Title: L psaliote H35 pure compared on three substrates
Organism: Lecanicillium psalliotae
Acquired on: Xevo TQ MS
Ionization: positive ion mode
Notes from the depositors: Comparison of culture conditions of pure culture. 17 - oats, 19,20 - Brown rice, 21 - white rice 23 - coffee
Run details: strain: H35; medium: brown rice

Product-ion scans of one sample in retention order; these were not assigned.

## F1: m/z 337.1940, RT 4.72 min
# low [up to 15%]
212.0730 / 229.1235 / 257.0820 / 275.1341 / 296.1659 / 323.1735
# mid [15 to 50%]
195.0523 / 213.0743 / 252.1245 / 256.0720 / 276.9659 / 280.1161 / 296.1447 / 297.1507 / 309.1449 / 321.1891
# high [over 50%]
251.1179 / 279.1130 / 308.1379

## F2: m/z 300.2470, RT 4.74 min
# low [up to 15%]
240.2686 / 252.2693 / 254.2839 / 264.2688 / 271.2831
# mid [15 to 50%]
283.2820
# high [over 50%]
270.2795 / 282.2797

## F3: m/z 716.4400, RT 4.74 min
# low [up to 15%]
126.0263 / 127.0327 / 171.0218 / 186.1060 / 187.0956 / 229.0858 / 230.0980 / 318.3000 / 319.3165 / 345.2585 / 548.1190 / 575.5060 / 606.1597 / 619.2475 / 654.4254 / 655.4223 / 656.4378 / 657.2026 / 657.3364 / 674.4172 / 675.4459 / 683.4086 / 684.1951 / 685.4255 / 697.4172 / 698.4274 / 699.2471 / 699.4282 / 700.2855 / 701.2289
# mid [15 to 50%]
673.4423 / 674.4466
# high [over 50%]
185.0981 / 672.4415

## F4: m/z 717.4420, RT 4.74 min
# low [up to 15%]
109.0642 / 126.0261 / 187.1032 / 230.0947 / 318.3047 / 318.6930 / 395.1359 / 515.1495 / 549.2344 / 587.3281 / 604.1434 / 654.4325 / 655.4239 / 674.2358 / 675.4335 / 687.2633 / 698.4062 / 699.2550 / 699.3698 / 699.4422 / 700.2112 / 700.2365 / 700.3461 / 701.2246 / 701.3976 / 702.2319
# mid [15 to 50%]
186.1051 / 674.4470 / 717.4320
# high [over 50%]
185.0979 / 672.4412 / 673.4420

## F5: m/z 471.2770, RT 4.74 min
# mid [15 to 50%]
159.1161 / 187.1122 / 220.1230 / 228.1032 / 231.0955 / 275.1255 / 304.1323 / 327.1914 / 369.1653 / 399.1203 / 399.1470 / 400.1442 / 407.2726 / 414.2394 / 432.1478 / 443.1702 / 444.1845 / 454.2143 / 454.3426 / 455.3074 / 456.2856 / 456.3203 / 456.3474
# high [over 50%]
398.1393 / 442.1641 / 452.3411

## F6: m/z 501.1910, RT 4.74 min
# low [up to 15%]
174.1164 / 195.0592 / 203.0670 / 245.2014 / 252.1229 / 269.1302 / 280.1162 / 281.1182 / 297.1147 / 297.1288 / 310.1444 / 313.1109 / 337.1382 / 439.0967 / 442.1642 / 443.1665 / 456.3558 / 463.2981 / 470.1495 / 470.1714 / 471.1236 / 484.1958 / 484.3259 / 485.1909 / 485.3172
# mid [15 to 50%]
251.1189 / 309.1421 / 336.1342
# high [over 50%]
279.1132 / 308.1396

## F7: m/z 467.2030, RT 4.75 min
# low [up to 15%]
251.1169 / 336.1358 / 398.1434 / 420.1833
# mid [15 to 50%]
279.1163 / 309.1409 / 442.1631
# high [over 50%]
308.1394

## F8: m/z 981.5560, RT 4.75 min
# low [up to 15%]
229.1514 / 280.2672 / 282.2776 / 282.2905 / 283.2801 / 301.2936 / 307.1840 / 320.3065 / 428.3519 / 615.2145 / 981.5706
# mid [15 to 50%]
300.2891 / 319.3028
# high [over 50%]
318.3005

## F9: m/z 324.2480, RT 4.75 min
# low [up to 15%]
167.0614 / 191.0833 / 195.0531 / 212.0916 / 213.0674 / 248.1546 / 254.2850 / 262.1388 / 263.1775 / 264.2654 / 265.1553 / 279.0812 / 282.1522 / 284.2824 / 284.2943 / 285.1030 / 306.2813 / 307.1766 / 307.2733 / 309.0508 / 309.1802
# mid [15 to 50%]
281.1460 / 283.2628 / 283.2843
# high [over 50%]
280.1452 / 282.2796

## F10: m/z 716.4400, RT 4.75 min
# low [up to 15%]
126.0287 / 257.0484 / 346.2614 / 356.2954 / 371.1753 / 375.0239 / 481.3113 / 503.1761 / 523.2822 / 558.6119 / 575.5144 / 576.4991 / 588.1898 / 602.2650 / 606.1673 / 672.3087 / 674.4323 / 686.2551 / 697.4276 / 698.3130 / 700.2455 / 701.2422 / 714.4537
# mid [15 to 50%]
185.0882 / 185.1000 / 186.1054 / 318.2984 / 673.4238 / 673.4476 / 699.2563 / 701.3857
# high [over 50%]
672.4416

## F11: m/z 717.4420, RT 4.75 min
# low [up to 15%]
230.0981 / 267.0518 / 400.1365 / 410.3074 / 454.1058 / 602.2446 / 688.3499 / 700.2332
# mid [15 to 50%]
167.0367 / 171.0253 / 356.1161 / 369.1722 / 523.2084 / 544.3719 / 586.1652 / 588.1749 / 668.2328 / 673.4363 / 673.4601 / 674.4202 / 674.4517 / 684.2523 / 685.2406 / 699.2267 / 699.2585 / 700.2799 / 701.2471 / 701.3849
# high [over 50%]
185.0980 / 318.2966 / 672.4376 / 717.4490

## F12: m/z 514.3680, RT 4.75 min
# mid [15 to 50%]
109.0570 / 161.1337 / 165.0922 / 211.0987 / 236.1476 / 260.1363 / 303.1787 / 309.1837 / 321.1862 / 327.1992 / 357.2898 / 422.1621 / 434.2578 / 441.3043 / 443.2941 / 455.1467 / 456.1943 / 466.1880 / 484.2057 / 485.2098 / 485.3222 / 495.2929 / 496.1621 / 497.2837 / 498.2446 / 499.3156
# high [over 50%]
259.1313 / 484.3184 / 496.3618 / 497.3740 / 498.3561 / 499.3576

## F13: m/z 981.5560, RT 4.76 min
# low [up to 15%]
212.1217 / 220.1012 / 229.1563 / 264.2645 / 270.2746 / 282.2804 / 283.2789 / 301.2895 / 320.3087 / 336.1252 / 347.0867 / 375.2951 / 399.0781 / 428.3440 / 464.3278 / 465.1817 / 468.1917 / 488.2378 / 551.2876 / 584.2245 / 598.1898 / 608.0461 / 633.2302 / 665.2769 / 666.2809 / 672.7048 / 705.1881 / 707.3668 / 867.3360 / 939.4152 / 964.4894 / 966.4709
# mid [15 to 50%]
300.2895 / 319.3040
# high [over 50%]
318.2993

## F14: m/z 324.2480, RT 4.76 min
# low [up to 15%]
167.0606 / 168.0621 / 185.0721 / 195.0546 / 196.0586 / 213.0645 / 262.1382 / 282.1477 / 283.2666 / 283.2830 / 306.2821 / 309.1014
# mid [15 to 50%]
281.1474 / 282.2792
# high [over 50%]
280.1444

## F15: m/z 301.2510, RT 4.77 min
# low [up to 15%]
240.2695 / 252.2699 / 254.2857 / 265.2721
# mid [15 to 50%]
264.2682 / 271.2823 / 283.2844
# high [over 50%]
270.2787 / 282.2790

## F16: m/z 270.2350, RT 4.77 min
# high [over 50%]
95.0896 / 155.0846 / 187.0692 / 191.0112 / 200.1444 / 211.1064 / 214.0623 / 225.1595 / 227.0765 / 227.1438 / 229.1175 / 230.0383 / 230.0600 / 232.0849 / 245.1175 / 252.1062 / 252.2691 / 253.0227 / 253.0545 / 253.1255 / 253.2740

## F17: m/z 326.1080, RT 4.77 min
# low [up to 15%]
167.0608 / 168.0636 / 185.0695 / 195.0566 / 196.0615 / 213.0656 / 224.0783 / 237.1290 / 243.0403 / 243.8838 / 262.1357 / 269.1436 / 279.2469 / 282.1514 / 285.1009 / 286.1066 / 309.0750
# mid [15 to 50%]
281.1469
# high [over 50%]
280.1438

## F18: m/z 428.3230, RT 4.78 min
# high [over 50%]
157.1021 / 263.1710 / 288.0336 / 309.1901 / 316.1682 / 346.0767 / 372.0476 / 373.0649 / 399.1291 / 400.0854 / 409.2754 / 409.3083 / 410.3333 / 411.3037 / 411.3282 / 412.2167 / 412.2994 / 413.2138

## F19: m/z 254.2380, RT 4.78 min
# mid [15 to 50%]
141.0711 / 159.0534 / 197.1361 / 199.1086 / 211.1112 / 211.1470 / 212.0231 / 212.1151 / 213.1102 / 215.1049 / 222.0754 / 226.1326 / 239.0689 / 239.1066 / 254.2410
# high [over 50%]
214.1000 / 214.1095 / 215.0853 / 237.1043

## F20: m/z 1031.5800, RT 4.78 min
# low [up to 15%]
109.0638 / 211.1511 / 259.0298 / 288.1461 / 300.2914 / 319.2935 / 330.1920 / 359.2723 / 381.0827 / 407.2896 / 433.1600 / 440.0987 / 460.0487 / 466.1340 / 488.0648 / 509.4239 / 521.1008 / 559.2112 / 612.1732 / 630.1773 / 631.2975 / 633.3267 / 641.1053 / 642.2019 / 645.2832 / 700.2886 / 700.3255 / 704.4369 / 872.0981 / 915.1681 / 999.3654 / 1001.4060 / 1013.5721 / 1015.3474 / 1015.5953
# high [over 50%]
318.3008

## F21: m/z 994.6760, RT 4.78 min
# low [up to 15%]
86.0940 / 159.0916 / 233.1015 / 263.1342 / 265.1014 / 282.2800 / 308.1391 / 324.1233 / 347.1375 / 373.1744 / 404.1399 / 466.1632 / 489.0641 / 527.2184 / 595.2081 / 595.3024 / 600.2141 / 602.0916 / 602.2731 / 632.0862 / 640.2595 / 664.1973 / 677.3038 / 678.2454 / 684.2700 / 690.2052 / 717.2144 / 723.4095 / 803.1918 / 849.1977 / 961.4171 / 963.4990 / 975.3386
# mid [15 to 50%]
300.2898 / 319.3040
# high [over 50%]
318.3017

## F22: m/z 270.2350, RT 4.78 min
# high [over 50%]
167.0808 / 196.1256 / 209.1315 / 223.0807 / 227.1140 / 229.1220 / 230.0655 / 241.0945 / 243.0963 / 253.1560

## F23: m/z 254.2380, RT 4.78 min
# low [up to 15%]
145.1029 / 209.0954 / 209.1232 / 211.1133 / 212.0929 / 213.0723 / 226.1083 / 227.1078 / 236.1567
# mid [15 to 50%]
195.1172 / 214.1067 / 215.0889 / 225.0970 / 238.1048 / 239.0596 / 239.1395
# high [over 50%]
237.0997

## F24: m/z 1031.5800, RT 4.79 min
# low [up to 15%]
231.0218 / 262.0992 / 281.1490 / 300.2847 / 319.2896 / 397.1814 / 402.2816 / 402.9987 / 426.1315 / 490.0784 / 527.2979 / 532.1465 / 535.2861 / 597.2089 / 600.2493 / 622.1712 / 644.3203 / 683.0997 / 696.2589 / 717.2184 / 848.3577 / 850.3321 / 898.3475 / 999.3593 / 1000.3933 / 1012.3992 / 1013.4968 / 1015.4805 / 1016.4221
# mid [15 to 50%]
135.0452 / 172.9892 / 288.1213 / 337.2727 / 551.1272 / 855.2861
# high [over 50%]
318.3002

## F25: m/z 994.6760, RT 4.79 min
# low [up to 15%]
154.0873 / 179.0748 / 263.1361 / 265.0824 / 282.2839 / 288.1160 / 430.1937 / 435.1241 / 446.2141 / 476.1607 / 476.2265 / 483.3106 / 506.2198 / 584.3882 / 619.2371 / 620.6923 / 646.2095 / 648.2433 / 702.2187 / 727.2617 / 750.2627 / 789.2300 / 813.4044 / 832.2444 / 835.2506 / 848.4324 / 862.3410 / 880.4042 / 939.4595 / 962.4088 / 963.3782 / 975.5264 / 979.4658
# mid [15 to 50%]
300.2909 / 319.3018
# high [over 50%]
318.2988

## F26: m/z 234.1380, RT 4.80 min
# low [up to 15%]
95.0892 / 105.0696 / 119.0848 / 147.1208 / 157.1040 / 161.0957 / 175.1117 / 189.1636
# mid [15 to 50%]
133.1033 / 218.1616 / 234.1379
# high [over 50%]
217.1591

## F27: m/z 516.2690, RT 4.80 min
# low [up to 15%]
135.0442 / 277.1646 / 322.1514 / 402.2997 / 481.3112 / 483.3123 / 484.3329 / 486.2994 / 497.3006 / 498.2453 / 498.3822 / 499.3107 / 499.3682 / 500.3150 / 501.2220
# mid [15 to 50%]
184.0734 / 372.2336 / 404.1812 / 413.2597 / 443.2939 / 450.1915 / 450.3273 / 451.3274 / 462.3182 / 475.2657 / 477.2782 / 481.3380 / 499.3503 / 500.2530 / 500.3445 / 501.2891 / 501.3439
# high [over 50%]
480.3346 / 498.3419

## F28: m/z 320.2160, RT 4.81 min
# low [up to 15%]
180.1449 / 205.0447 / 213.8898 / 251.1083 / 279.0655 / 280.1105 / 282.0852 / 304.2365
# mid [15 to 50%]
123.0819 / 195.0547 / 251.1195 / 252.1252 / 265.1802 / 280.0793 / 283.2789 / 303.1765 / 303.2316 / 305.1894 / 320.2180
# high [over 50%]
179.1422 / 279.1075 / 281.0844

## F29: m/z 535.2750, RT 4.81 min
# low [up to 15%]
192.1013 / 272.1321 / 276.1649 / 300.1633 / 314.1347 / 356.2251 / 372.2338 / 406.1958 / 424.2090 / 436.2158 / 438.2525 / 443.2848 / 451.1966 / 460.2307 / 478.2379 / 494.2074 / 497.3256 / 500.2521 / 518.2911 / 519.2379 / 519.2783
# mid [15 to 50%]
95.0509 / 260.1252 / 340.1797 / 421.2451 / 422.2440 / 440.2590 / 450.1949 / 495.2699 / 497.2899 / 507.3251 / 517.2921 / 517.3284 / 518.2549 / 518.3171
# high [over 50%]
439.2610

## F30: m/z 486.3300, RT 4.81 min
# low [up to 15%]
142.1248 / 310.2766 / 315.1325 / 321.1836 / 349.1546 / 428.3364 / 442.3546 / 447.3000 / 455.2732 / 456.3052 / 469.2528 / 470.3091 / 471.2626 / 471.2793 / 471.3119
# mid [15 to 50%]
259.1312 / 447.2204 / 450.3372 / 453.2962 / 456.3416 / 467.3341 / 469.3306 / 469.3600 / 471.3638
# high [over 50%]
455.3188 / 468.3491 / 470.3648

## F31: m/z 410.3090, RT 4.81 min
# low [up to 15%]
216.1080 / 251.1704 / 265.1613 / 275.0821 / 283.1723 / 285.1473 / 307.1229 / 365.2088 / 366.2115 / 368.2174 / 370.1062 / 371.0839 / 371.1492 / 382.2913 / 395.1119
# mid [15 to 50%]
182.0799 / 264.1627 / 284.2005 / 369.1646
# high [over 50%]
282.1694 / 410.3062

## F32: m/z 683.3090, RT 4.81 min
# low [up to 15%]
683.3829 / 683.4315 / 683.5311
# high [over 50%]
683.3084

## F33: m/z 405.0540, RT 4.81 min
# mid [15 to 50%]
227.0303 / 255.1384 / 267.1668 / 281.1477 / 289.1962 / 342.1106 / 357.1357 / 363.1254 / 364.1451 / 369.2495 / 373.2130 / 377.1520 / 379.2695 / 387.1641 / 387.2202 / 389.1577 / 390.1231
# high [over 50%]
387.2693 / 389.2836

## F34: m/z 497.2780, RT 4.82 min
# low [up to 15%]
119.0847 / 365.2918 / 383.1244 / 454.2783 / 466.2134
# mid [15 to 50%]
236.1545 / 241.1250 / 321.1099 / 321.1872 / 336.1619 / 362.2859 / 391.2659 / 396.1750 / 438.2725 / 450.3205 / 453.3201 / 458.0272 / 463.3015 / 466.2950 / 467.2513 / 479.2787 / 479.3175 / 480.2325 / 480.2850 / 481.2995 / 481.3491 / 482.2607 / 482.3415
# high [over 50%]
480.3235

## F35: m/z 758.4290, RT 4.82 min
# low [up to 15%]
109.0619 / 135.0490 / 259.2532 / 276.2689 / 309.0782 / 316.1017 / 317.1133 / 369.1852 / 415.1821 / 419.2282 / 421.2020 / 425.1989 / 449.1610 / 466.2991 / 493.1544 / 513.1351 / 522.2852 / 587.2961 / 614.3816 / 656.3199 / 663.1973 / 666.1154 / 725.2339 / 725.3710 / 740.4962 / 742.4283
# mid [15 to 50%]
136.0602 / 154.0840 / 184.0714 / 295.2795 / 533.2352 / 569.3511 / 580.7328 / 626.3707 / 627.3799
# high [over 50%]
294.2773

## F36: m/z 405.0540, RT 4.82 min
# mid [15 to 50%]
93.0725 / 123.1202 / 243.1283 / 251.1298 / 282.2024 / 284.1531 / 286.1813 / 291.1715 / 308.2160 / 316.2075 / 323.1380 / 346.1189 / 373.2083 / 379.2016 / 387.2640 / 398.4336
# high [over 50%]
248.1523 / 303.1382 / 319.1871 / 335.1979 / 365.2451 / 389.2866 / 390.2874

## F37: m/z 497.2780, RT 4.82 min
# low [up to 15%]
107.0845 / 109.0644 / 131.0504 / 211.1124 / 364.0951 / 392.2623 / 402.1926 / 436.3169 / 438.2755 / 448.1814 / 454.3474 / 469.3128 / 481.3527 / 482.2723
# mid [15 to 50%]
236.1537 / 253.0462 / 281.0457 / 322.1124 / 349.1024 / 373.2523 / 381.1305 / 382.2129 / 437.2704 / 480.3111 / 480.3331 / 481.3011 / 482.3152
# high [over 50%]
321.1120 / 497.2813

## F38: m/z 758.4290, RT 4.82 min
# low [up to 15%]
86.0629 / 187.1152 / 222.0779 / 233.1242 / 317.1075 / 364.0577 / 366.2106 / 369.2142 / 414.0215 / 417.2335 / 429.3152 / 457.1892 / 473.1723 / 492.1226 / 522.3127 / 537.3590 / 589.1364 / 589.3054 / 627.3720 / 630.1774 / 651.3358 / 697.4055 / 714.4104 / 722.2080 / 725.2789 / 739.2623
# mid [15 to 50%]
184.0731 / 263.1367 / 295.2852 / 447.1564
# high [over 50%]
294.2795 / 758.4248

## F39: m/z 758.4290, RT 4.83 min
# low [up to 15%]
155.0695 / 193.0506 / 276.2729 / 288.1259 / 397.2039 / 458.1854 / 499.1578 / 513.1483 / 514.1543 / 580.3158 / 586.1666 / 598.1536 / 599.1683 / 613.0610 / 626.3832 / 643.1559 / 646.2816 / 648.2061 / 706.2728 / 726.2426 / 726.3412 / 739.2489 / 740.3912 / 741.2498 / 742.3998 / 743.4354
# mid [15 to 50%]
184.0715 / 295.2787 / 511.0695 / 725.2397 / 758.4190
# high [over 50%]
294.2797

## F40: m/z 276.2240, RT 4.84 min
# mid [15 to 50%]
108.0809 / 147.1172
# high [over 50%]
201.0457 / 259.2421
